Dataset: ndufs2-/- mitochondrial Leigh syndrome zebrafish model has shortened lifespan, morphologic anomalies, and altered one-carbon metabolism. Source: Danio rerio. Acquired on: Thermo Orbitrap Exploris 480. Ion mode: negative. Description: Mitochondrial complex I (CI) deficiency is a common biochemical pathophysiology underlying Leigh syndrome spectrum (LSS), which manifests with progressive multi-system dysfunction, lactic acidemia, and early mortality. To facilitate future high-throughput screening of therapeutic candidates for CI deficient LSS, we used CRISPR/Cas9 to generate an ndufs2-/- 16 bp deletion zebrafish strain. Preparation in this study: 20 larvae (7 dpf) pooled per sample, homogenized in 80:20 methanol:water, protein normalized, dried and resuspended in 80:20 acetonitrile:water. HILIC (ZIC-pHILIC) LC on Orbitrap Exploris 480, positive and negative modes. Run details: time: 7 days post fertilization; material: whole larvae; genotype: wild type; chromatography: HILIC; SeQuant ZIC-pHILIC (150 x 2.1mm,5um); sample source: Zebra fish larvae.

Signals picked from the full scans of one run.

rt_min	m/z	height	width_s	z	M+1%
8.71	614.144	1.2e6	6	-	-
8.71	865.119	9.9e5	10	1	26
8.71	200.948	9.5e5	9	-	-
8.71	311.978	9.1e5	13	-	-
8.71	1019.165	8.6e5	7	-	-
8.71	1124.683	8.2e5	7	-	-
8.71	209.031	6.5e5	21	-	-
8.71	614.090	6.4e5	9	-	-
8.71	227.202	6.2e5	403	-	-
8.71	271.985	5.9e5	9	-	-
8.71	323.029	5.6e5	10	-	-
8.71	815.168	5.2e5	10	-	-
8.71	1195.193	5.2e5	9	-	-
8.71	1019.666	5.0e5	6	-	-
8.71	288.006	4.7e5	14	-	-
8.71	327.951	3.8e5	13	-	-
8.71	210.021	2.9e5	7	-	-
8.71	210.034	2.8e5	7	-	-
8.71	1090.175	2.6e5	9	-	-
8.71	712.068	2.5e5	7	-	-
8.71	960.232	2.4e5	21	-	-
8.71	795.103	2.3e5	13	-	-
8.71	134.047	2.1e5	29	-	-
8.71	246.005	2.0e5	6	-	-
8.71	270.253	1.7e5	86	-	-
8.74	211.026	1.9e6	9	-	-
8.74	158.926	1.8e6	9	-	-
8.74	212.033	1.8e6	9	-	-
8.74	443.047	1.8e6	11	-	-
8.74	654.083	1.3e6	11	1	13
8.74	210.032	1.1e6	10	-	-
8.74	948.656	1.1e6	9	-	-
8.74	1159.692	8.6e5	6	-	-
8.74	403.055	8.4e5	6	-	-
8.74	913.647	6.7e5	7	-	-
8.74	1054.675	6.7e5	6	2	149
8.74	670.057	5.1e5	10	1	26
8.74	1160.192	5.0e5	7	-	-
8.74	949.157	5.0e5	6	-	-
8.74	459.021	4.9e5	11	-	-
8.74	102.971	4.4e5	10	-	-
8.74	881.093	4.2e5	10	-	-
8.74	808.129	4.0e5	7	-	-
8.74	825.127	3.7e5	9	-	-
8.74	93.683	3.6e5	6	-	-
8.74	843.638	3.5e5	6	-	-
8.74	1065.164	3.4e5	6	-	-
8.74	210.035	2.6e5	7	-	-
8.74	257.240	2.2e5	11	-	-
8.74	523.014	1.9e5	10	-	-
8.74	138.020	1.7e5	30	-	-
8.74	92.026	1.3e5	30	-	-
8.74	223.029	1.3e5	33	-	-
8.74	484.075	1.1e5	6	-	-
8.76	284.269	2.0e6	11	-	-
8.76	247.985	1.6e6	13	-	-
8.76	303.036	8.1e5	7	-	-
8.76	210.033	5.8e5	9	-	-
8.76	261.029	5.4e5	9	-	-
8.76	1028.148	4.4e5	9	-	-
8.76	261.110	3.6e5	10	-	-
8.76	210.024	3.6e5	10	-	-
8.76	251.024	3.1e5	11	-	-
8.76	168.991	2.9e5	13	-	-
8.76	130.062	2.5e5	11	-	-
8.76	155.035	2.4e5	6	-	-
8.76	1092.130	2.2e5	10	-	-
8.76	193.015	1.4e5	10	-	-
8.76	199.025	1.2e5	44	-	-
8.78	333.060	1.0e6	9	-	-
8.78	817.112	9.8e5	10	1	22
8.78	352.997	7.7e5	10	-	-
8.78	960.148	4.7e5	11	-	-
8.78	824.177	4.0e5	9	1	25
8.78	356.993	2.6e5	10	-	-
8.78	108.021	2.6e5	16	-	-
8.78	1035.213	2.6e5	9	-	-
8.78	268.050	2.5e5	9	-	-
8.78	481.032	2.0e5	6	-	-
8.78	198.959	1.7e5	10	-	-
8.78	262.094	1.6e5	34	-	-
8.78	127.040	1.2e5	17	-	-
8.78	165.021	1.1e5	9	-	-
8.81	155.002	1.6e6	52	-	-
8.81	131.035	1.5e6	13	-	-
8.81	88.041	1.3e6	14	-	-
8.81	202.036	7.6e5	9	-	-
8.81	279.019	6.2e5	13	-	-
8.81	354.994	3.5e5	14	-	-
8.81	1047.708	2.7e5	9	-	-
8.81	254.035	2.6e5	7	-	-
8.81	210.005	2.4e5	9	-	-
8.81	380.027	2.2e5	9	-	-
8.81	194.013	2.2e5	13	-	-
8.81	563.069	1.6e5	10	-	-
8.81	468.094	1.6e5	9	-	-
8.81	175.047	1.5e5	7	-	-
8.81	169.087	1.4e5	39	-	-
8.81	274.141	1.4e5	16	-	-
8.81	632.072	1.1e5	10	-	-
8.81	159.103	1.1e5	47	-	-
8.83	322.045	1.6e6	13	1	13
8.83	168.991	8.1e5	9	-	-
8.83	344.039	4.8e5	11	-	-
8.83	202.073	3.9e5	13	-	-
8.83	348.001	2.9e5	12	-	-
8.83	1050.130	2.2e5	6	-	-
8.83	361.018	2.2e5	9	-	-
8.83	684.053	1.8e5	7	-	-
8.83	432.097	1.8e5	6	-	-
8.83	379.136	1.7e5	9	-	-
8.83	339.327	1.4e5	11	-	-
8.83	135.020	1.3e5	10	-	-
8.85	628.057	1.1e6	9	1	18
8.85	839.094	7.7e5	9	1	20
8.85	558.077	4.6e5	9	-	-
8.85	855.068	2.5e5	10	-	-
8.85	1151.979	2.5e5	9	-	-
8.85	117.018	2.1e5	7	-	-
8.85	151.520	1.7e5	17	-	-
8.85	222.045	1.5e5	19	-	-
8.85	351.998	1.4e5	10	-	-
8.85	635.123	1.3e5	7	-	-
8.85	246.969	1.2e5	6	-	-
8.85	438.080	1.1e5	7	-	-
8.85	351.970	1.0e5	10	-	-
8.85	313.005	1.0e5	9	-	-
8.88	644.031	5.5e5	7	-	-
8.88	193.036	5.0e5	19	-	-
8.88	179.015	2.5e5	50	-	-
8.88	110.036	2.0e5	16	-	-
8.88	171.139	2.0e5	363	-	-
8.88	491.015	1.8e5	13	-	-
8.88	505.119	1.5e5	9	-	-
8.88	290.089	1.3e5	17	-	-
8.88	109.041	1.2e5	37	-	-
8.88	123.009	1.1e5	39	-	-
8.88	190.036	1.1e5	26	-	-
8.90	129.020	1.9e6	24	1	6
8.90	177.041	1.1e6	20	1	10
8.90	181.015	4.0e5	22	-	-
8.90	342.071	3.1e5	11	-	-
8.90	231.028	2.2e5	9	-	-
8.90	184.062	1.3e5	13	-	-
8.90	369.022	1.2e5	9	-	-
8.90	255.238	1.1e5	33	-	-
8.93	381.044	6.4e5	9	-	-
8.93	329.988	4.6e5	14	-	-
8.93	252.019	3.3e5	13	-	-
8.93	726.035	3.3e5	7	-	-
8.93	519.042	3.0e5	9	-	-
8.93	389.061	2.4e5	21	-	-
8.93	170.997	2.1e5	29	-	-
8.93	103.040	1.6e5	22	-	-
8.93	267.030	1.5e5	10	-	-
8.93	319.038	1.5e5	9	-	-
8.93	219.063	1.1e5	7	-	-
8.95	308.006	1.6e6	6	1	10
8.95	326.990	7.6e5	10	-	-
8.95	445.017	4.7e5	7	-	-
8.95	427.965	4.4e5	13	-	-
8.95	622.070	3.5e5	16	-	-
8.95	166.015	3.2e5	11	-	-
8.95	162.042	2.8e5	9	-	-
8.95	345.962	2.5e5	13	-	-
8.95	388.066	2.4e5	9	-	-
8.95	300.040	2.3e5	9	-	-
8.95	266.968	2.2e5	16	-	-
8.95	259.971	2.1e5	23	-	-
8.95	336.887	1.7e5	9	-	-
8.95	181.018	1.5e5	11	-	-
8.95	1047.526	1.5e5	11	-	-
8.95	362.051	1.1e5	9	-	-
8.95	541.916	1.1e5	14	-	-
8.97	237.989	1.4e6	14	-	-
8.97	405.983	1.1e6	11	-	-
8.97	189.052	4.8e5	10	-	-
8.97	209.013	4.3e5	19	-	-
8.97	206.032	3.0e5	10	-	-
8.97	248.024	3.0e5	7	-	-
8.97	234.914	2.0e5	7	-	-
8.97	252.925	1.6e5	31	-	-
8.97	154.015	1.2e5	22	-	-
8.97	90.028	1.2e5	16	-	-
8.97	272.018	1.2e5	6	-	-
8.97	175.947	1.1e5	20	-	-
8.97	299.260	1.1e5	27	-	-
9.00	314.906	1.5e6	19	-	-
9.00	254.914	1.4e6	23	-	-
9.00	178.973	1.2e6	20	-	-
9.00	158.926	1.1e6	11	-	-
9.00	232.903	8.9e5	20	-	-
9.00	182.013	8.4e5	9	-	-
9.00	236.903	5.6e5	20	-	-
9.00	161.489	5.1e5	9	-	-
9.00	132.947	5.0e5	11	-	-
9.00	280.036	3.4e5	19	-	-
9.00	237.008	2.8e5	9	-	-
9.00	525.942	2.8e5	13	-	-
9.00	314.881	2.8e5	21	-	-
9.00	296.895	2.3e5	20	-	-
9.00	122.025	2.3e5	76	-	-
9.00	503.960	2.1e5	10	-	-
9.00	308.058	2.1e5	14	-	-
9.00	610.801	1.9e5	9	-	-
9.00	394.847	1.7e5	13	-	-
9.00	452.803	1.7e5	13	-	-
9.00	134.944	1.7e5	13	-	-
9.00	288.997	1.7e5	7	-	-
9.00	141.020	1.7e5	23	-	-
9.00	475.990	1.2e5	10	-	-
9.00	309.171	1.2e5	40	-	-
9.00	378.013	1.1e5	13	-	-
9.02	512.824	1.2e6	9	-	-
9.02	238.895	1.1e6	10	-	-
9.02	265.148	1.1e6	21	-	-
9.02	198.918	1.0e6	16	-	-
9.02	227.998	8.7e5	11	-	-
9.02	300.851	7.7e5	7	-	-
9.02	412.883	7.7e5	13	-	-
9.02	202.874	6.7e5	7	-	-
9.02	330.880	6.4e5	16	-	-
9.02	122.907	5.6e5	10	-	-
9.02	527.906	4.3e5	10	-	-
9.02	178.941	4.3e5	13	-	-
9.02	323.986	3.6e5	9	-	-
9.02	311.169	2.6e5	21	-	-
9.02	390.901	2.5e5	9	-	-
9.02	239.024	2.5e5	17	-	-
9.02	191.998	2.4e5	9	-	-
9.02	285.271	2.4e5	16	-	-
9.02	398.887	2.3e5	9	-	-
9.02	135.945	1.9e5	10	-	-
9.02	134.047	1.6e5	23	-	-
9.02	412.870	1.4e5	17	-	-
9.02	447.939	1.4e5	13	-	-
9.02	160.025	1.4e5	13	-	-
9.02	457.889	1.4e5	10	-	-
9.02	549.888	1.3e5	11	-	-
9.02	1112.478	1.1e5	16	-	-
9.02	294.928	1.1e5	9	-	-
9.02	474.814	1.1e5	11	-	-
9.02	111.971	1.0e5	10	-	-
9.02	253.087	9.9e4	10	-	-
9.05	140.918	1.8e6	10	-	-
9.05	334.880	1.6e6	14	-	-
9.05	196.895	1.0e6	17	-	-
9.05	428.857	4.5e5	13	-	-
9.05	325.185	4.2e5	20	-	-
9.05	436.829	4.1e5	14	-	-
9.05	318.861	4.0e5	7	-	-
9.05	225.056	3.8e5	7	-	-
9.05	286.069	3.4e5	7	-	-
9.05	439.097	3.2e5	10	-	-
9.05	336.888	3.1e5	24	-	-
9.05	316.870	2.9e5	9	-	-
9.05	244.015	2.3e5	11	-	-
9.05	282.840	2.0e5	7	-	-
9.05	363.125	2.0e5	13	-	-
9.05	443.939	1.6e5	10	-	-
9.05	176.927	1.5e5	10	-	-
9.05	289.116	1.5e5	6	-	-
9.05	312.978	1.3e5	14	-	-
9.05	307.081	1.1e5	33	-	-
9.05	307.008	1.1e5	17	-	-
9.05	272.024	1.1e5	7	-	-
9.05	623.919	1.0e5	7	-	-
9.05	346.994	1.0e5	10	-	-
9.07	172.026	3.6e5	14	-	-
9.07	197.013	2.1e5	11	-	-
9.07	203.020	1.7e5	17	-	-
9.07	318.981	1.3e5	40	-	-
9.07	297.154	1.1e5	16	-	-
9.09	270.029	3.0e5	10	-	-
9.09	450.839	2.2e5	24	-	-
9.09	532.842	1.5e5	24	-	-
9.09	158.083	1.2e5	40	-	-
9.09	478.923	1.1e5	11	-	-
9.12	240.019	5.6e5	11	-	-
9.12	434.865	2.3e5	20	-	-
9.12	1152.179	2.3e5	9	-	-
9.12	173.010	2.0e5	33	-	-
9.12	314.994	1.6e5	14	-	-
9.12	534.806	1.3e5	19	-	-
9.12	548.816	1.2e5	24	-	-
9.12	425.578	1.1e5	6	-	-
9.14	357.000	1.8e6	13	1	8
9.14	103.004	1.6e6	9	-	-
9.14	146.018	1.3e6	10	-	-
9.14	242.992	3.7e5	9	-	-
9.14	357.060	3.7e5	10	-	-
9.14	314.020	3.0e5	14	-	-
9.14	147.019	2.7e5	9	-	-
9.14	318.877	2.2e5	19	-	-
9.14	298.070	1.8e5	10	-	-
9.14	364.986	1.3e5	7	-	-
9.14	197.895	1.2e5	17	-	-
9.17	629.136	1.2e6	11	1	27
9.17	378.982	4.4e5	11	-	-
9.17	284.948	2.6e5	9	-	-
9.17	519.053	2.1e5	9	-	-
9.17	267.019	1.9e5	10	-	-
9.17	166.018	1.7e5	7	-	-
9.17	380.946	1.2e5	9	-	-
9.17	161.008	1.2e5	17	-	-
9.17	489.995	1.1e5	9	-	-
9.17	454.977	1.0e5	16	-	-
9.19	549.064	4.1e5	7	-	-
9.19	199.002	2.4e5	10	-	-
9.19	476.959	2.2e5	11	-	-
9.19	394.956	1.9e5	9	-	-
9.19	424.967	1.6e5	10	-	-
9.19	338.989	1.4e5	9	-	-
9.19	360.877	1.1e5	17	-	-
9.19	167.021	1.1e5	30	-	-
9.19	514.915	1.0e5	9	-	-
9.21	135.030	1.6e6	26	1	5
9.21	387.011	1.6e6	7	1	7
9.21	261.073	1.3e6	16	1	12
9.21	241.012	6.3e5	10	-	-
9.21	408.993	4.3e5	10	-	-
9.21	579.074	2.5e5	7	-	-
9.21	506.970	1.8e5	9	-	-
9.21	446.977	1.7e5	6	-	-
9.21	359.050	1.7e5	20	-	-
9.21	241.060	1.6e5	21	-	-
9.21	297.019	1.4e5	7	-	-
9.21	318.030	1.4e5	7	-	-
9.21	663.050	1.4e5	17	-	-
9.21	417.021	1.2e5	7	-	-
9.21	454.839	1.2e5	19	-	-
9.21	435.120	1.1e5	9	-	-
9.21	1047.617	1.1e5	13	-	-
9.24	319.044	1.4e6	10	1	8
9.24	222.008	1.3e6	9	1	8
9.24	130.999	7.9e5	7	-	-
9.24	182.010	3.2e5	17	-	-
9.24	259.014	3.1e5	10	-	-
9.24	167.002	2.5e5	14	-	-
9.24	330.051	2.2e5	9	-	-
9.24	431.041	1.7e5	6	-	-
9.24	445.581	1.6e5	14	-	-
9.26	275.022	1.8e6	4	-	-
9.26	185.010	1.4e5	10	-	-
9.26	528.952	1.4e5	9	-	-
9.26	272.948	1.4e5	13	-	-
9.26	253.039	1.2e5	14	-	-
9.26	239.202	1.1e5	26	-	-
9.28	425.081	7.1e5	11	-	-
9.28	285.271	2.5e5	24	-	-
9.28	352.862	2.5e5	27	-	-
9.28	230.992	1.9e5	11	-	-
9.28	91.030	1.6e5	40	-	-
9.28	573.116	1.5e5	6	-	-
9.28	356.862	1.4e5	26	-	-
9.28	472.821	1.1e5	17	-	-
9.28	456.847	1.1e5	16	-	-
9.28	254.937	1.1e5	10	-	-
9.28	237.981	9.9e4	7	-	-
9.31	566.052	1.7e6	4	-	-
9.31	274.026	1.6e6	7	-	-
9.31	184.002	5.0e5	9	-	-
9.31	238.978	3.5e5	9	-	-
9.31	223.046	2.8e5	14	-	-
9.31	252.974	2.6e5	9	-	-
9.31	351.038	1.7e5	10	-	-
9.31	333.028	1.5e5	9	-	-
9.31	239.035	1.0e5	10	-	-
9.33	308.993	1.1e6	6	-	-
9.33	305.033	5.7e5	7	-	-
9.33	349.022	5.7e5	10	-	-
9.33	276.026	4.7e5	7	1	23
9.33	386.970	4.5e5	9	-	-
9.33	345.064	2.3e5	10	-	-
9.33	196.013	2.2e5	9	-	-
9.33	304.036	1.6e5	7	-	-
9.33	515.716	1.4e5	14	-	-
9.33	226.040	1.4e5	11	-	-
9.33	782.985	1.4e5	7	-	-
9.33	298.932	1.3e5	19	-	-
9.33	239.078	1.2e5	11	-	-
9.38	603.005	5.1e5	10	-	-
9.38	700.982	4.1e5	9	-	-
9.38	706.990	3.2e5	9	-	-
9.38	565.033	2.8e5	6	-	-
9.38	722.964	2.2e5	9	-	-
9.38	348.026	2.0e5	9	-	-
9.38	692.074	1.2e5	6	-	-
9.38	804.967	1.1e5	6	-	-
9.40	587.031	1.3e6	9	1	17
9.40	685.008	8.6e5	10	1	20
9.40	236.988	7.6e5	14	-	-
9.40	535.038	7.5e5	11	1	17
9.40	322.045	7.0e5	10	-	-
9.40	194.997	6.0e5	11	-	-
9.40	316.955	3.1e5	16	-	-
9.40	480.983	2.4e5	14	-	-
9.40	434.125	2.3e5	14	-	-
9.40	235.992	1.8e5	16	-	-
9.40	338.067	1.7e5	24	-	-
